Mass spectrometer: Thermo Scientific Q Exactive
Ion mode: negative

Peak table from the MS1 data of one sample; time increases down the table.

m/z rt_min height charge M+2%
169.051 6.35 3.2e4 - -
99.009 6.36 1.2e5 - -
215.092 6.36 1.2e5 - -
167.044 6.36 5.7e4 - -
273.134 6.36 5.1e4 - -
331.050 6.36 4.4e4 - -
127.040 6.37 1.2e5 - -
243.010 6.38 7.1e4 - -
135.030 6.38 4.6e4 - -
112.999 6.38 3.7e4 - -
101.072 6.38 3.2e4 - -
143.046 6.39 1.4e5 - -
236.971 6.39 7.5e4 - -
301.166 6.39 4.3e4 - -
161.936 6.39 4.3e4 - -
149.046 6.39 4.1e4 - -
146.054 6.39 3.8e4 - -
124.052 6.40 7.6e4 - -
220.996 6.40 7.2e4 - -
83.050 6.40 3.4e4 - -
136.862 6.41 2.0e5 - -
234.976 6.41 1.6e5 - -
147.066 6.41 8.0e4 - -
249.047 6.41 6.5e4 - -
112.923 6.41 5.2e4 - -
125.036 6.41 4.7e4 - -
196.073 6.41 4.1e4 - -
97.041 6.41 3.2e4 - -
159.066 6.42 2.6e5 1 -
116.035 6.42 1.1e5 - -
161.082 6.42 7.4e4 - -
102.020 6.42 5.9e4 - -
213.015 6.42 5.5e4 - -
141.000 6.42 4.7e4 - -
146.059 6.42 4.3e4 - -
132.819 6.42 3.9e4 - -
118.030 6.42 3.5e4 - -
163.061 6.42 3.4e4 - -
120.038 6.42 3.3e4 - -
123.858 6.43 9.6e4 - -
183.066 6.43 5.8e4 - -
191.093 6.43 4.1e4 - -
166.051 6.43 3.8e4 - -
168.013 6.43 3.4e4 - -
216.900 6.43 3.2e4 - -
105.955 6.44 2.0e5 - -
158.911 6.44 5.8e4 - -
99.926 6.45 2.7e5 - -
175.061 6.45 1.3e5 - -
184.919 6.45 1.2e5 - -
130.051 6.45 7.7e4 - -
141.895 6.45 5.7e4 - -
181.917 6.45 4.4e4 - -
203.930 6.45 4.3e4 - -
183.005 6.45 3.8e4 - -
157.872 6.46 2.7e5 - -
143.915 6.46 2.2e5 - -
174.992 6.46 2.2e5 - -
203.023 6.46 1.8e5 - -
138.860 6.46 1.5e5 - -
157.871 6.46 1.3e5 - -
159.869 6.46 1.0e5 - -
123.858 6.46 8.2e4 - -
179.919 6.46 8.0e4 - -
203.092 6.46 6.7e4 - -
233.103 6.46 6.6e4 - -
125.855 6.46 6.6e4 - -
94.972 6.46 4.8e4 - -
141.894 6.46 3.2e4 - -
178.815 6.47 7.0e4 - -
272.086 6.47 4.4e4 - -
186.038 6.48 3.5e5 - -
139.897 6.48 1.3e5 - -
72.009 6.48 7.9e4 - -
268.041 6.48 6.1e4 - -
204.970 6.48 6.0e4 - -
104.069 6.48 4.3e4 - -
154.942 6.48 3.3e4 - -
238.877 6.49 7.6e4 - -
176.817 6.49 5.8e4 - -
290.023 6.49 3.4e4 - -
173.118 6.49 3.3e4 - -
124.007 6.50 1.0e5 - -
286.974 6.50 6.5e4 - -
181.014 6.50 5.4e4 - -
152.986 6.51 8.8e4 - -
201.113 6.51 7.7e4 - -
137.905 6.51 5.9e4 - -
246.005 6.51 4.0e4 - -
229.108 6.51 3.4e4 - -
189.013 6.52 2.5e5 - -
183.898 6.52 3.9e4 - -
154.942 6.54 3.9e4 - -
188.018 6.55 3.4e4 - -
246.981 6.56 1.7e5 - -
166.996 6.56 6.1e4 - -
134.866 6.57 2.5e5 - -
227.937 6.57 1.7e5 - -
236.879 6.57 9.4e4 - -
130.931 6.57 6.4e4 - -
202.072 6.57 5.1e4 - -
270.942 6.57 4.4e4 - -
134.895 6.57 4.4e4 - -
144.028 6.57 4.1e4 - -
248.999 6.57 3.9e4 - -
100.040 6.57 3.7e4 - -
312.172 6.57 3.3e4 - -
231.060 6.58 5.7e4 - -
105.019 6.58 3.9e4 - -
96.046 6.59 6.4e4 - -
140.036 6.60 1.3e5 - -
144.959 6.60 8.8e4 - -
184.025 6.60 6.8e4 - -
182.010 6.60 5.5e4 - -
144.030 6.60 4.6e4 - -
83.001 6.60 3.9e4 - -
128.940 6.63 4.2e4 - -
187.097 6.66 1.9e5 - -
201.077 6.66 8.9e4 - -
106.041 6.67 6.1e4 - -
86.025 6.70 9.5e4 - -
157.051 6.71 9.0e4 - -
173.082 6.71 8.9e4 - -
71.014 6.72 2.6e5 - -
166.023 6.72 3.5e4 - -
318.121 6.72 3.3e4 - -
398.120 6.73 9.0e4 - -
348.087 6.73 7.8e4 - -
254.034 6.73 3.7e4 - -
118.014 6.73 3.7e4 - -
187.109 6.75 3.9e4 - -
160.935 6.76 1.1e5 - -
253.009 6.76 3.9e4 - -
84.022 6.76 3.2e4 - -
165.019 6.77 3.6e5 - -
187.061 6.77 9.6e4 - -
219.087 6.77 7.1e4 - -
288.120 6.78 3.9e4 - -
164.042 6.78 3.3e4 - -
237.084 6.79 6.6e4 - -
196.073 6.80 3.4e4 - -
136.024 6.81 1.9e5 - -
132.086 6.81 6.0e4 - -
132.965 6.82 1.2e5 - -
205.072 6.83 1.3e5 - -
256.091 6.83 1.0e5 - -
133.063 6.84 1.2e5 - -
123.946 6.84 1.2e5 - -
165.038 6.84 7.3e4 - -
187.109 6.84 5.6e4 - -
148.991 6.84 4.3e4 - -
131.035 6.85 3.7e5 1 -
189.077 6.85 5.4e4 - -
87.045 6.86 1.0e5 - -
278.073 6.86 3.5e4 - -
143.035 6.88 4.7e4 - -
141.070 6.89 3.6e5 - -
122.033 6.90 1.9e5 - -
124.906 6.90 1.2e5 - -
217.072 6.90 5.4e4 - -
304.061 6.90 4.5e4 - -
273.053 6.91 1.8e5 - -
150.921 6.91 1.4e5 - -
207.081 6.91 9.6e4 - -
355.056 6.91 4.3e4 - -
124.899 6.91 4.0e4 - -
169.850 6.92 1.1e5 - -
152.919 6.92 6.8e4 - -
228.799 6.92 4.0e4 - -
434.563 6.92 3.8e4 - -
105.017 6.93 3.6e5 - -
212.835 6.93 3.2e5 - -
245.845 6.93 1.1e5 - -
167.851 6.93 8.1e4 - -
182.921 6.93 3.5e4 - -
83.050 6.93 3.5e4 - -
214.833 6.94 3.0e5 - -
225.796 6.94 1.9e5 - -
227.794 6.94 4.1e4 - -
249.841 6.94 3.8e4 - -
122.976 6.94 3.2e4 - -
247.843 6.95 9.5e4 - -
221.800 6.96 3.6e5 - -
152.002 6.96 9.0e4 - -
216.830 6.97 9.0e4 - -
119.976 6.97 7.2e4 - -
301.217 6.97 3.6e4 - -
224.803 6.98 2.4e5 - -
123.947 6.98 1.2e5 - -
226.801 6.98 1.2e5 - -
125.945 6.98 9.2e4 - -
182.921 6.98 4.0e4 - -
141.071 6.99 3.6e5 - -
83.050 7.00 3.2e4 - -
123.858 7.01 1.1e5 - -
125.855 7.01 8.7e4 - -
83.001 7.01 5.2e4 - -
182.921 7.01 3.6e4 - -
267.066 7.03 3.3e4 - -
320.092 7.04 3.0e5 1 -
179.038 7.04 1.6e5 - -
296.052 7.04 1.1e5 - -
342.074 7.04 3.7e4 - -
196.073 7.04 3.2e4 - -
123.946 7.05 1.1e5 - -
347.103 7.07 3.3e5 1 5
144.067 7.07 1.3e5 - -
125.945 7.07 8.0e4 - -
170.046 7.07 5.2e4 - -
171.848 7.07 4.1e4 - -
369.085 7.07 4.0e4 - -
83.001 7.09 4.5e4 - -
132.966 7.09 3.7e4 - -
141.071 7.12 3.7e5 - -
166.015 7.12 2.2e5 - -
125.946 7.13 7.8e4 - -
404.105 7.13 6.4e4 - -
341.109 7.15 2.6e5 - -
483.133 7.15 6.2e4 - -
394.135 7.15 3.8e4 - -
141.070 7.16 3.5e5 - -
122.025 7.16 1.0e5 - -
74.033 7.16 3.4e4 - -
240.081 7.17 4.7e4 - -
99.009 7.18 1.7e5 - -
342.112 7.18 3.5e4 - -
140.963 7.19 3.7e5 1 -
193.035 7.19 3.3e5 1 -
123.858 7.19 1.0e5 - -
101.061 7.19 1.0e5 - -
134.866 7.21 2.6e5 - -
206.942 7.21 3.7e4 - -
242.052 7.21 3.7e4 - -
161.046 7.22 3.6e5 - -
212.093 7.22 1.4e5 1 -
116.979 7.22 6.2e4 - -
181.135 7.22 4.2e4 - -
182.922 7.23 4.0e4 - -
141.035 7.23 3.2e4 - -
125.855 7.24 7.0e4 - -
129.019 7.25 2.9e5 1 -
123.947 7.25 1.0e5 - -
784.150 7.26 3.4e4 - -
83.049 7.27 4.4e4 - -
83.001 7.29 5.0e4 - -
141.071 7.33 3.5e5 1 -
148.906 7.33 3.3e5 - -
140.964 7.36 3.2e5 - -
146.103 7.38 4.4e4 - -
123.858 7.39 1.1e5 - -
215.838 7.40 2.7e5 - -
125.855 7.40 8.0e4 - -
94.030 7.42 7.2e4 - -
123.946 7.43 9.2e4 - -
146.102 7.43 8.3e4 - -
182.010 7.43 6.5e4 - -
140.963 7.46 3.5e5 - -
288.120 7.46 9.9e4 - -
290.024 7.46 3.7e4 - -
228.049 7.47 1.4e5 - -
519.075 7.47 4.3e4 - -
359.045 7.47 3.8e4 - -
159.030 7.47 3.5e4 - -
337.063 7.48 4.2e4 - -
141.071 7.49 3.3e5 - -
250.031 7.49 1.9e5 - -
123.947 7.49 8.7e4 - -
497.093 7.49 4.5e4 - -
315.081 7.50 4.8e4 - -
231.023 7.51 1.1e5 - -
147.043 7.51 3.4e4 - -
125.945 7.52 6.0e4 - -
413.124 7.52 5.5e4 - -
332.034 7.52 4.9e4 - -
125.855 7.52 4.7e4 - -
83.049 7.52 4.4e4 - -
206.058 7.53 4.8e4 - -
83.001 7.54 3.7e4 - -
306.249 7.57 9.3e4 - -
173.057 7.57 5.0e4 - -
185.155 7.58 3.9e4 - -
140.963 7.59 3.3e5 - -
132.965 7.59 2.9e5 - -
133.063 7.59 2.6e5 1 -
309.076 7.59 7.2e4 - -
344.032 7.59 4.6e4 - -
321.087 7.60 1.7e5 1 -
304.061 7.60 1.4e5 - -
288.066 7.60 4.3e4 - -
159.011 7.60 4.1e4 - -
299.202 7.60 3.8e4 - -
272.089 7.61 2.4e5 1 -
72.993 7.61 1.3e5 - -
173.045 7.61 1.2e5 - -
635.142 7.61 6.5e4 1 -
353.149 7.61 3.7e4 - -
254.078 7.61 3.3e4 - -
235.992 7.61 3.2e4 - -
71.014 7.62 2.3e5 - -
236.988 7.62 1.2e5 - -
305.045 7.62 4.5e4 - -
275.114 7.62 3.8e4 - -
279.035 7.63 6.9e4 - -
111.947 7.63 4.9e4 - -
305.056 7.63 3.3e4 - -
79.957 7.64 1.4e5 - -
613.160 7.64 5.9e4 - -
350.040 7.65 2.0e5 1 -
308.081 7.65 1.3e5 - -
95.952 7.65 9.8e4 - -
410.062 7.65 9.6e4 1 -
100.004 7.65 8.1e4 - -
307.074 7.65 7.6e4 - -
307.075 7.65 7.5e4 - -
432.043 7.65 7.0e4 - -
372.022 7.65 6.3e4 - -
679.106 7.65 5.7e4 - -
125.950 7.65 3.9e4 - -
335.171 7.65 3.3e4 - -
118.014 7.65 3.3e4 - -
217.992 7.65 3.2e4 - -
657.124 7.66 5.3e4 - -
224.068 7.66 4.6e4 - -
289.129 7.66 4.5e4 - -
413.170 7.66 3.8e4 - -
330.054 7.67 4.2e4 - -
403.555 7.67 3.8e4 - -
141.071 7.70 3.3e5 - -
410.563 7.70 5.2e4 - -
140.963 7.74 2.5e5 - -
88.040 7.75 8.9e4 - -
306.250 7.75 4.7e4 - -
179.038 7.77 1.8e5 - -
140.963 7.78 3.3e5 1 -
156.998 7.78 6.8e4 - -
123.858 7.79 7.2e4 - -
125.855 7.79 5.6e4 - -
83.001 7.79 5.1e4 - -
142.051 7.79 3.8e4 - -
141.071 7.83 3.2e5 1 -
123.947 7.83 7.8e4 - -
140.963 7.84 1.4e5 - -
267.066 7.84 3.1e4 - -
125.945 7.85 6.0e4 - -
140.964 7.89 3.1e5 - -
214.833 7.92 1.7e5 - -
160.061 7.93 2.3e5 1 -
123.858 7.94 7.6e4 - -
125.855 7.94 5.9e4 - -
83.001 7.94 4.9e4 - -
270.942 7.99 5.1e4 - -
186.104 8.00 1.7e5 - -
140.963 8.01 3.1e5 - -
394.135 8.01 4.6e4 - -
179.038 8.02 1.7e5 1 -
159.869 8.02 5.2e4 - -
157.872 8.03 1.3e5 - -
132.966 8.04 4.1e4 - -
141.071 8.06 3.2e5 - -
155.874 8.07 3.4e5 - -
157.871 8.09 7.1e4 - -
162.960 8.10 3.9e4 - -
217.108 8.11 3.2e4 - -
328.984 8.13 5.2e4 - -
286.974 8.15 6.6e4 - -
204.971 8.16 1.2e5 - -
242.176 8.16 7.6e4 - -
123.858 8.17 7.2e4 - -
125.855 8.17 5.6e4 - -
143.991 8.19 1.5e5 - -
217.108 8.19 4.1e4 - -
141.071 8.21 3.5e5 1 -
83.049 8.21 5.6e4 - -
225.796 8.22 1.2e5 - -
175.036 8.22 4.6e4 - -
221.800 8.23 1.8e5 - -
83.001 8.23 5.6e4 - -
182.921 8.23 3.9e4 - -
140.963 8.24 3.5e5 - -
216.830 8.24 5.2e4 - -
217.108 8.24 4.2e4 - -
219.562 8.25 4.7e4 - -
302.534 8.26 6.4e4 - -
606.074 8.27 1.9e5 1 -
628.056 8.27 3.2e4 - -
223.798 8.28 1.8e5 - -
403.556 8.28 1.2e5 2 -
413.124 8.28 8.3e4 - -
156.999 8.28 5.6e4 - -
83.001 8.28 5.3e4 - -
123.947 8.29 7.5e4 - -
206.058 8.29 7.0e4 - -
125.946 8.29 5.8e4 - -
141.071 8.30 3.6e5 - -
173.956 8.30 2.7e5 - -
291.145 8.30 4.8e4 - -
304.115 8.31 9.1e4 - -
191.093 8.32 3.5e4 - -
253.086 8.32 3.4e4 - -
277.129 8.33 8.6e4 - -
